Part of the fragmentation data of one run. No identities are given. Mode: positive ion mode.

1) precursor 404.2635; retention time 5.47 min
strong (>30%): 135.0805 191.1067 237.1473
medium (5-30%): 107.0505 113.9671 192.1094 222.0874 227.1319 238.1519 238.1847 239.1559 245.1417 282.1327 337.2571

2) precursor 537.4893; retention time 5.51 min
strong (>30%): 280.2240
medium (5-30%): 108.0865 141.0429 204.1809 204.9566 205.1559 229.1412 258.2392 265.2489 275.2028 281.2281 395.2755 470.3250 526.8051

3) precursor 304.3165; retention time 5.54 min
strong (>30%): 91.0538 212.2366
medium (5-30%): 169.1227 173.0808 177.1243 213.2368 229.2073 258.2401 260.1349 260.2696 271.0993 279.1754 285.2775 289.1895

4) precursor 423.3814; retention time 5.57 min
strong (>30%): 320.2948 321.2982
medium (5-30%): 133.1221 259.2281 283.1761 409.3211
weak (<5%): 139.1109 149.1290 171.1765 189.1629 211.2053 252.9367 353.2558 421.1976

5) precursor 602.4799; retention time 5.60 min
strong (>30%): 133.0865 215.1970 227.1265 414.2518 585.4165 599.2697 600.3657
medium (5-30%): 178.1179 213.1835 265.1678 383.2023 394.2127 416.2408 542.7258

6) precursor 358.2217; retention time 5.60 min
strong (>30%): 163.0746 191.1067
medium (5-30%): 105.0323 115.0748 135.0777 160.0862 161.0955 162.0961 192.1094 199.0677 266.1334 305.2323 356.2100 356.3576

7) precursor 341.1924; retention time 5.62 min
strong (>30%): 191.1065 325.1422
medium (5-30%): 105.0357 105.0689 119.0836 131.0476 133.0640 135.0783 145.0644 147.0768 163.0762 173.0951 192.1105 326.1471

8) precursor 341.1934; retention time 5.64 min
strong (>30%): 163.0749 191.1071
medium (5-30%): 105.0334 133.0638 135.0798 145.0654 169.1226 173.0954 192.1074 240.2350 323.1718 325.1436 326.1448 339.2499

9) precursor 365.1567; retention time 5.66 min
strong (>30%): 165.0811 171.1377 209.1225 220.9367 249.1521 277.1925 295.0135 318.1911 323.1041 323.1291 323.1577 341.1499 343.0290 363.1576

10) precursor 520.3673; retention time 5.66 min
strong (>30%): 97.0660 98.9844 104.1055 124.9992 149.1000 157.1233 184.0735 252.1314 372.6780 414.2213 481.3577 500.2702 509.7958 517.3121

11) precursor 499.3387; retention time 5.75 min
strong (>30%): 108.0844 135.0838 179.1116 181.0941 185.1403 197.0894 203.1454 231.2132 243.1909 252.1350 294.9519 339.8253 398.7373 497.3638

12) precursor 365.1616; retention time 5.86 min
strong (>30%): 110.1070 143.9692 161.0865 161.1319 170.0574 175.1165 207.0668 312.2751 322.3148 325.1443 343.1638 347.2471 363.1635

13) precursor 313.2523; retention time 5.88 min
strong (>30%): 94.0749 105.0327 116.0708 137.1342 141.1278 149.0583 151.1511 201.1686 251.2338 277.2148 279.2327 293.2166 295.2423 311.2394

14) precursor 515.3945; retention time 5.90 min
strong (>30%): 506.8532 507.3568 507.8582
medium (5-30%): 133.0845 177.1109 221.1391 252.1673 254.1387 333.1916 496.3533 498.3620 508.3570 509.3307 509.8396

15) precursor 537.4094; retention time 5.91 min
strong (>30%): 133.0865 528.8687 529.3687 534.3691 535.3719
medium (5-30%): 102.0679 155.0995 167.1051 227.1998 229.2252 377.2049 521.3380 531.3375 534.2825

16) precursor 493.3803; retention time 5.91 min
strong (>30%): 133.0861 484.8402 485.3427 485.8443 487.3161 490.3410 491.3492
medium (5-30%): 102.0674 188.1034 365.1417 365.7631 414.7668 487.8247 488.3248

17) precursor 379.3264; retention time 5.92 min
strong (>30%): 133.0858 177.1121 239.1475
medium (5-30%): 134.0869 135.0988 141.1629 152.0936 173.0624 185.1907 195.1227 209.1288 229.2183 240.1523 377.2303

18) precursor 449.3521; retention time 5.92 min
strong (>30%): 440.8135 441.3168 443.2939 446.3169 447.3227
medium (5-30%): 133.0848 210.1177 265.1637 274.1773 362.2261 371.2311 373.2182 441.8166 443.7951

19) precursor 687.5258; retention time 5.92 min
strong (>30%): 133.0851 177.1125 185.1907 221.1409 229.2156 265.1651 273.2420
medium (5-30%): 161.1151 222.1422 267.1779 353.2150 547.3342 621.4233 643.4630

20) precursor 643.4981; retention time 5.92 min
strong (>30%): 117.0906 133.0863 177.1118 185.1891 221.1383 227.2007 229.2165 273.2440 503.3123
medium (5-30%): 175.0935 265.1637 309.1889 353.2156 397.2377

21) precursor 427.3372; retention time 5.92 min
strong (>30%): 322.3107 418.8004 421.2781 425.3736
medium (5-30%): 133.0869 323.3146 333.1921 340.2083 341.2136 348.7215 351.2031 419.3013 419.8027 424.3381

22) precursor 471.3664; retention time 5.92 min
strong (>30%): 462.8264 468.3560 469.3626
medium (5-30%): 133.0866 243.1523 273.2421 299.1805 328.1964 384.7274 437.2322 463.3298 463.8291 465.3015 465.8091

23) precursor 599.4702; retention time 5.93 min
strong (>30%): 133.0851 177.1122 221.1384 227.1998 229.2154 265.1639 273.2418 459.2819
medium (5-30%): 117.0899 134.0919 185.1909 283.1729 309.1914 311.1909

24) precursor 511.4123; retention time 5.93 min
strong (>30%): 133.0860 177.1121 185.1900 229.2166 273.2427 371.2256
medium (5-30%): 117.0909 134.0878 141.1636 221.1377 283.1765 327.2036 372.2318 467.3604

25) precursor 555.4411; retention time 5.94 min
strong (>30%): 133.0863 177.1110 229.2157 273.2402 415.2541
medium (5-30%): 117.0889 131.0712 178.1167 185.1897 221.1388 227.2003 265.1643 416.2571 511.3835

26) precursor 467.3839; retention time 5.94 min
strong (>30%): 133.0858 229.2175
medium (5-30%): 117.0911 141.1645 177.1131 185.1893 186.1922 221.1377 222.1401 239.1505 273.2409 283.1758 327.2016 397.2542

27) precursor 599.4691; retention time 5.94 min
strong (>30%): 133.0858 177.1111 185.1895 229.2173 265.1643 273.2430 459.2747
medium (5-30%): 117.0914 175.0947 221.1397 227.1985 309.1902 460.2782 511.3893

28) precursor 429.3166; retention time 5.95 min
strong (>30%): 118.9999 120.9773 142.0954 177.1139 182.1126 196.0935 263.9873 278.2923 283.1457 323.3160 324.3233 340.2069 340.7055 427.3878

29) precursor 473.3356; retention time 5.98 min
strong (>30%): 95.0492 96.9974 123.1189 149.0978 207.1376 271.1287 277.9608 309.1909 387.1588 389.2545 389.8431 463.7080 470.2944 471.3090

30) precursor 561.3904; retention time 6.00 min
strong (>30%): 159.1143 221.1377 253.2136 254.1415 255.1568 263.2322 265.1614 267.0717 291.1969 361.2414 472.2801 506.6540 510.3347 559.3710

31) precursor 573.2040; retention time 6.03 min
strong (>30%): 123.0527 125.0970 131.0733 133.0981 149.0223 188.1063 207.1282 222.1351 335.9261 337.1058 365.1282 365.2185 397.2502 399.2386

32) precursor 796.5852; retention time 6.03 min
strong (>30%): 126.0949 171.1064 177.1125 277.2150 439.6885 516.3119 565.3132 630.3957 630.8151 691.2984 719.9084 779.5079 785.2443 790.5235

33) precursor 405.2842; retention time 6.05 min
strong (>30%): 105.0306 126.0681 129.0568 150.0166 163.0742 167.9895 179.0042 270.2488 313.1468 315.2719 343.1798 365.1382 366.1407 402.7372

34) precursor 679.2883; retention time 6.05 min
strong (>30%): 337.1044 365.1347
medium (5-30%): 151.1119 168.1055 177.1163 228.9966 241.1613 254.1377 321.1912 335.1795 337.2062 338.1091 366.1397 509.0102

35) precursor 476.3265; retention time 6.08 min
strong (>30%): 191.1069 309.2057
medium (5-30%): 132.0988 135.0794 136.0854 145.0614 173.0948 191.1322 192.1118 235.1332 323.1646 459.2717
weak (<5%): 107.0483 253.1465

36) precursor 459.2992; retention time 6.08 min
strong (>30%): 191.1056
medium (5-30%): 105.0301 107.0471 135.0801 144.0598 145.0661 163.0764 173.0979 253.1423 254.1477 305.1680 309.2052 323.1607 414.0770

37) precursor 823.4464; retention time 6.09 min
strong (>30%): 365.1345 481.2563 482.2592
medium (5-30%): 105.0327 111.0457 177.1122 361.1316 366.1392 393.0096 415.2576 437.2387 483.2616 636.6155 820.9287

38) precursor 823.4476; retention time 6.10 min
strong (>30%): 365.1346 481.2550 482.2601
medium (5-30%): 133.0900 254.1411 329.1101 366.1394 376.4213 483.2662 484.9667 575.8410 656.4003 806.9801 821.5721

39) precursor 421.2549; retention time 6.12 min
strong (>30%): 130.9974 163.0761 233.1611 257.1675 263.1771 321.1391 322.1404 342.2852 348.1401 365.1364 404.3036 405.3213 418.2527 419.1333

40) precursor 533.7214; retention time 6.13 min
strong (>30%): 362.1270
medium (5-30%): 105.0316 163.0730 163.1062 164.0791 302.0449 319.0505 363.1328 381.1004 399.1133 503.1323 504.1390 505.1431 521.1541

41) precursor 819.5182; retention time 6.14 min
strong (>30%): 421.2324
medium (5-30%): 95.0496 163.0734 177.1103 283.2663 321.1437 365.1269 375.1115 400.2596 422.2378 423.2327 437.2365 574.8690 817.9980

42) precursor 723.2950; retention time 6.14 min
strong (>30%): 381.1111 382.1120
medium (5-30%): 105.0327 133.0858 147.0943 182.0908 188.0954 259.2443 290.6927 308.2025 365.1368 379.2430 383.1073 718.1173

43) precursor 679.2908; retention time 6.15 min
strong (>30%): 365.1360 366.1419
medium (5-30%): 133.0833 146.0929 196.0887 199.0986 203.0568 256.1612 335.1842 337.1058 339.2614 422.1697 539.3040 593.4019

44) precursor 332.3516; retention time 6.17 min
strong (>30%): 149.0592 240.2690
medium (5-30%): 91.0534 105.0316 106.0355 147.0943 150.0581 198.2048 227.9539 272.0528 278.1931 293.1895 317.2096 322.1721

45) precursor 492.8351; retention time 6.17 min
strong (>30%): 227.1999
medium (5-30%): 109.0249 196.1166 228.2089 229.2002 307.1841 365.1250 389.7296 481.8102 484.2914 484.7917 490.3335 490.8337 491.3326

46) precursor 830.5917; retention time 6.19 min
strong (>30%): 227.1991
medium (5-30%): 109.0685 111.0478 137.0598 221.1407 228.2017 283.2631 284.2675 349.1837 681.4576 733.5111 813.5298 814.5166 827.4760

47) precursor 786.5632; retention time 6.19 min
strong (>30%): 227.1988
medium (5-30%): 111.0436 133.1016 142.9381 195.1239 221.1347 255.2430 283.2711 285.1534 689.3901 739.4083 769.4948 770.5159 780.4495

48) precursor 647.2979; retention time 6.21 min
strong (>30%): 335.1249
medium (5-30%): 336.1272 337.1060
weak (<5%): 133.0898 178.1179 255.2361 297.2429 314.1435 338.1088 377.1965 631.9040 644.7428 645.4512

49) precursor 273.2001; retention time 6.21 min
strong (>30%): 156.0898 157.1002 197.1305 225.1282 255.1743
medium (5-30%): 94.8671 129.0677 137.1319 141.0711 167.0888 182.1127 210.0998 212.1537 256.1844

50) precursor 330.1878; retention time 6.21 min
strong (>30%): 91.0542 149.0227
medium (5-30%): 92.0558 105.0325 121.0294 136.0166 149.0605 150.0247 165.1363 205.0874 206.0882 277.2156 297.0591 313.1419

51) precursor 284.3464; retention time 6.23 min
strong (>30%): 101.0589 121.1112 131.0830 136.1186 147.1134 163.1468 203.1784 240.2512 251.1926 268.2626
medium (5-30%): 123.1136 171.1375 247.2568 264.1455

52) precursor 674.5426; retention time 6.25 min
strong (>30%): 131.0732 133.0837 177.1139 256.2297 265.1659 310.9413 365.1419 366.1490 399.1806 504.3023 510.6085 657.4769 658.4887 672.8824

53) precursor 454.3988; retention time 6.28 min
strong (>30%): 437.3480 438.3487
medium (5-30%): 133.0852 156.1837 177.1092 190.9557 199.2025 243.2295 244.2309 283.1756 284.1774 287.2596 332.2779 439.3568

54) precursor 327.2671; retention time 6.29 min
strong (>30%): 125.1302 135.0426 263.2807 285.2767 286.2851 303.2957
medium (5-30%): 94.0287 115.0557 117.0884 145.0711 162.1101 167.1430 302.0660 325.2449

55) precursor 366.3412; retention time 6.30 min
strong (>30%): 195.1224 349.2943 350.3001
medium (5-30%): 113.1359 125.1013 131.0909 133.0848 134.0938 151.0969 177.1140 196.1223 199.2055 278.0706 351.2973

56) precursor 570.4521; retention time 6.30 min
strong (>30%): 227.1997 553.3926
medium (5-30%): 133.0844 173.1542 177.1110 221.1290 228.2045 255.2325 265.1713 295.2223 309.1947 393.2111 403.3138 554.3970

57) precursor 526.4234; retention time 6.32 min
strong (>30%): 227.2007 509.3673
medium (5-30%): 95.0861 127.1106 133.0907 171.1117 173.0809 228.2039 364.7832 510.3739 511.3818
weak (<5%): 213.1720 227.2851 330.1358

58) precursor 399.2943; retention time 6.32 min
strong (>30%): 151.0956 319.2838
medium (5-30%): 127.1465 133.0673 133.0846 169.1969 170.1975 220.0894 229.2014 264.1491 320.2877 328.0043 383.3972 397.2666

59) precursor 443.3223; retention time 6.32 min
strong (>30%): 119.0890 123.0219 133.1040 176.9710 193.0687 222.1352 279.1755 305.0658 340.2069 346.2327 355.6630 363.2507 404.1632 441.1700

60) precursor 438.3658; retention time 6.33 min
strong (>30%): 227.1998 228.2047 341.2657
medium (5-30%): 98.0597 141.1161 173.0887 207.2113 211.0092 223.0993 239.1434 267.1725 357.2401 421.2234 421.3104

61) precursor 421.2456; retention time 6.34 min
strong (>30%): 341.2673
medium (5-30%): 227.2000 342.2676
weak (<5%): 149.0248 239.1539 301.2820 343.2675 407.3326

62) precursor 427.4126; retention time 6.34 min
strong (>30%): 324.3244
medium (5-30%): 220.1778 325.3287 326.3279 407.3406
weak (<5%): 100.9911 177.1085 200.1492 209.1117 239.1460 280.2328 294.9008 321.1771 425.3268

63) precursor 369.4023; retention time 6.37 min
strong (>30%): 117.0195 125.1301 161.1344 227.1231 269.3019 324.3268 339.9428
medium (5-30%): 95.0900 109.0975 161.0889 169.0012 282.8782 350.2395 351.2634

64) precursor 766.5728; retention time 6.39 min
strong (>30%): 133.0840 177.1137 221.1405 222.1399 239.1461 255.2333 265.1621 267.1755 283.2631 385.2923 434.3809 463.2543 749.5098 750.5077

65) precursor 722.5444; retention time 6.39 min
strong (>30%): 172.1195 177.1127 233.0702 247.2061 255.2310 283.2639 284.2664 365.1335 407.7281 459.2888 460.2808 657.3627 705.4810 706.4832

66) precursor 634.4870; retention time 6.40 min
strong (>30%): 121.0641 133.0862 162.1302 177.1092 190.1295 283.2615 337.1050 339.1604 537.8042 617.4221 618.4258 619.4206
medium (5-30%): 345.1568 615.1146

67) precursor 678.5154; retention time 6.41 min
strong (>30%): 133.0863 283.2643 661.4559 662.4584
medium (5-30%): 177.1120 239.1479 265.1619 284.2657 337.1042 365.1342 369.1718 459.2791 535.3129 663.4482

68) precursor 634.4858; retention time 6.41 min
strong (>30%): 121.0671 133.0880 191.1369 221.1406 248.2114 335.2563 337.1040 551.3049 569.3147 617.4290 618.4216
medium (5-30%): 124.0782 501.7787 632.4039

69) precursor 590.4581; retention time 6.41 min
strong (>30%): 133.0839 291.2331 573.3992 574.4036
medium (5-30%): 133.0649 208.1280 217.0969 265.1604 283.2623 297.2476 353.2186 447.2530 546.2377 575.4044

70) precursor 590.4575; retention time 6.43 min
strong (>30%): 177.1121 573.3990 574.4015
medium (5-30%): 123.1101 133.0846 247.2022 265.1594 291.2318 335.2597 336.2651 338.1965 361.2790 447.2588 529.3773

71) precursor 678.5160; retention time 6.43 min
strong (>30%): 103.0554 133.0818 177.1108 240.2421 247.2078 269.2529 281.2448 283.2656 341.9692 365.1379 599.8410 661.4497 662.4677 663.4418

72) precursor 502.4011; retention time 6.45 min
strong (>30%): 359.2068 485.3470 486.3500
medium (5-30%): 133.0831 134.1035 165.0944 177.1127 209.1163 221.1358 271.1484 291.2317 292.2396 335.2501 483.3181

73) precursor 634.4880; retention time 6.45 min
strong (>30%): 133.0830 177.1119 199.1230 221.1451 223.0309 283.2619 285.9327 335.2633 339.1661 340.8708 379.8088 393.2291 617.4257 618.4229

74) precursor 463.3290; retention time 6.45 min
strong (>30%): 133.0878 363.3119 385.2914
medium (5-30%): 115.0044 177.1084 199.1238 221.1376 228.9365 254.2309 283.1726 298.1704 339.1405 421.0633 443.3366

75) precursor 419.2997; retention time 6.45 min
strong (>30%): 99.0544 133.0833 152.9456 163.0763 171.1116 188.1063 188.2099 281.2155 303.8896 319.2808 333.1770 335.1468 372.2213 417.3184

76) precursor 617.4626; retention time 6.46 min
strong (>30%): 199.1294 255.2329 281.2488 283.1759 300.8542 333.1843 337.1057 443.1639 464.3248 599.9092 608.9164 609.4163 614.4229 615.4952

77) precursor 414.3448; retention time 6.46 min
strong (>30%): 165.0931 271.1536 397.2950
medium (5-30%): 121.0637 133.0880 136.9247 154.9288 175.0927 209.1138 227.1320 272.1555 291.2355 292.2437 398.2985

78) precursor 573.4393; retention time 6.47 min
strong (>30%): 102.0688 133.0836 169.1950 255.0422 265.9096 309.2013 337.1004 348.6783 481.2622 564.8840 565.3927 567.8753 570.4554 571.4544

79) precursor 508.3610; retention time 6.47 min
strong (>30%): 429.3188
medium (5-30%): 113.1316 133.0809 174.1154 238.0346 366.9276 425.3674 426.3732 430.3211 431.3248
weak (<5%): 373.1731 407.3373 506.2598 506.8550

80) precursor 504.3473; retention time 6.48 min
strong (>30%): 407.3367
medium (5-30%): 133.0854 177.1116 239.1484 253.1394 257.2485 291.2278 359.2040 408.3398 424.3612 425.3653 485.3464 486.3528 502.3748

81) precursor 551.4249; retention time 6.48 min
strong (>30%): 133.0870 542.8824 543.3823 545.3624
medium (5-30%): 196.0857 385.2415 386.2241 424.6770 458.7883 459.2905 507.9160 540.0145 545.8491 549.8871

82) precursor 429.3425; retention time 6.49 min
strong (>30%): 133.0854 203.1359 234.8490 311.3027 324.3296 342.9255 368.3303 371.1784

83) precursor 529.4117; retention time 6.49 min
strong (>30%): 133.0862 520.8670 521.3708 521.8689 526.4355
medium (5-30%): 102.0659 257.2472 333.1872 439.2449 452.4005 522.3832 523.3426 523.8478 526.2446

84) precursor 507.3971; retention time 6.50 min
strong (>30%): 424.3620 429.3187 498.8563 499.3568
medium (5-30%): 133.0858 221.1358 407.3342 408.3435 425.3680 430.3222 499.8598 501.3329 501.8383 505.8672

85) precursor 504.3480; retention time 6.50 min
strong (>30%): 407.3362 424.3624
medium (5-30%): 117.0902 133.0860 177.1125 199.1263 221.1383 265.1636 359.1946 406.2469 408.3406 409.3460 490.3409 498.8560

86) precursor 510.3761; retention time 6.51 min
strong (>30%): 429.3172 507.3661
medium (5-30%): 133.0854 177.1120 221.1382 430.3201 431.3271 498.8584 499.3550 501.3310 501.8323 502.3382 507.8714 508.3749

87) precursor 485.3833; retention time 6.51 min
strong (>30%): 407.3365 476.8418 477.3424
medium (5-30%): 133.0857 177.1104 257.2456 392.7484 395.2219 408.3372 477.8425 479.3208 479.8203 483.4110 483.8435

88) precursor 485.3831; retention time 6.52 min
strong (>30%): 407.3347 476.8425 477.3442 479.3194
medium (5-30%): 133.0858 177.1103 265.1686 384.2401 392.7473 395.2246 477.8440 479.8221 482.4034 483.2924

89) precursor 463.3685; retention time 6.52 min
strong (>30%): 454.8288 455.3313 457.3072
medium (5-30%): 102.0654 133.0848 177.1100 210.1146 254.1451 257.2449 362.2152 370.7389 373.2146 455.8302 457.8090

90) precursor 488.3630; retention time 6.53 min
strong (>30%): 407.3376 476.8410 477.3391 477.8462 479.3182 479.8207 485.3562 485.8575
medium (5-30%): 133.0844 276.1516 384.2366 468.3309 483.8530 486.3634

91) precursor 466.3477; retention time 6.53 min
strong (>30%): 454.8289 455.3318 455.8323 457.3062 457.8093 463.3437 463.8449
medium (5-30%): 133.0853 232.1309 333.1856 362.7314 370.7357 458.3103 464.3466

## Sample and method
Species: Homo sapiens
MS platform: maXis
Study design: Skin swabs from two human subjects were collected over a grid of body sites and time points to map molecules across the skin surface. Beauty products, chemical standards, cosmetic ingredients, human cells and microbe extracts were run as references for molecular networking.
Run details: material: skin swab
Study: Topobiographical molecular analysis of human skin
